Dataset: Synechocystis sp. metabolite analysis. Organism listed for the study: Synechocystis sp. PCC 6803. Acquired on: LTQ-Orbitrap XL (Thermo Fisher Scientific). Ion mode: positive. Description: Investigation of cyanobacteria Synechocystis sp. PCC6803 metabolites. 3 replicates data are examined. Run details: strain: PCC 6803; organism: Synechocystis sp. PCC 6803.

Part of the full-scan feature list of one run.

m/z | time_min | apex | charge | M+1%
943.964 | 9.82 | 3.5e4 | 2 | 87
420.180 | 9.87 | 1.4e5 | 1 | 18
290.086 | 9.87 | 1.2e5 | - | -
229.155 | 9.87 | 9.3e4 | - | -
876.378 | 9.87 | 7.2e4 | 1 | 44
868.490 | 9.87 | 5.3e4 | 1 | 49
1240.663 | 9.87 | 3.2e4 | - | -
1232.792 | 9.92 | 8.7e4 | 1 | 76
843.454 | 9.92 | 7.6e4 | - | -
344.254 | 9.92 | 5.0e4 | - | -
1709.970 | 9.92 | 3.2e4 | - | -
1269.661 | 9.98 | 1.9e5 | - | -
1218.808 | 9.98 | 1.1e5 | - | -
257.074 | 9.98 | 6.7e4 | - | -
1110.666 | 9.98 | 5.5e4 | - | -
158.154 | 9.98 | 5.4e4 | - | -
366.187 | 9.98 | 4.6e4 | - | -
411.704 | 9.98 | 3.3e4 | - | -
495.182 | 10.03 | 6.3e4 | - | -
552.355 | 10.03 | 4.8e4 | - | -
617.829 | 10.03 | 4.3e4 | - | -
571.328 | 10.03 | 3.9e4 | - | -
822.909 | 10.03 | 3.4e4 | - | -
1485.732 | 10.08 | 4.4e4 | 3 | 289
380.181 | 10.08 | 3.5e4 | - | -
308.091 | 10.08 | 3.3e4 | - | -
1270.670 | 10.13 | 9.3e4 | - | -
1115.053 | 10.13 | 5.4e4 | - | -
198.062 | 10.13 | 5.3e4 | - | -
201.016 | 10.13 | 5.0e4 | - | -
1226.819 | 10.13 | 3.9e4 | 2 | 79
180.052 | 10.19 | 2.0e5 | - | -
160.133 | 10.19 | 1.9e5 | 1 | 10
1218.306 | 10.19 | 1.4e5 | - | -
164.074 | 10.19 | 8.7e4 | - | -
235.175 | 10.19 | 8.0e4 | - | -
1132.739 | 10.19 | 6.9e4 | 1 | 75
378.045 | 10.19 | 5.6e4 | - | -
376.050 | 10.19 | 3.8e4 | - | -
1284.652 | 10.23 | 7.1e4 | 1 | 97
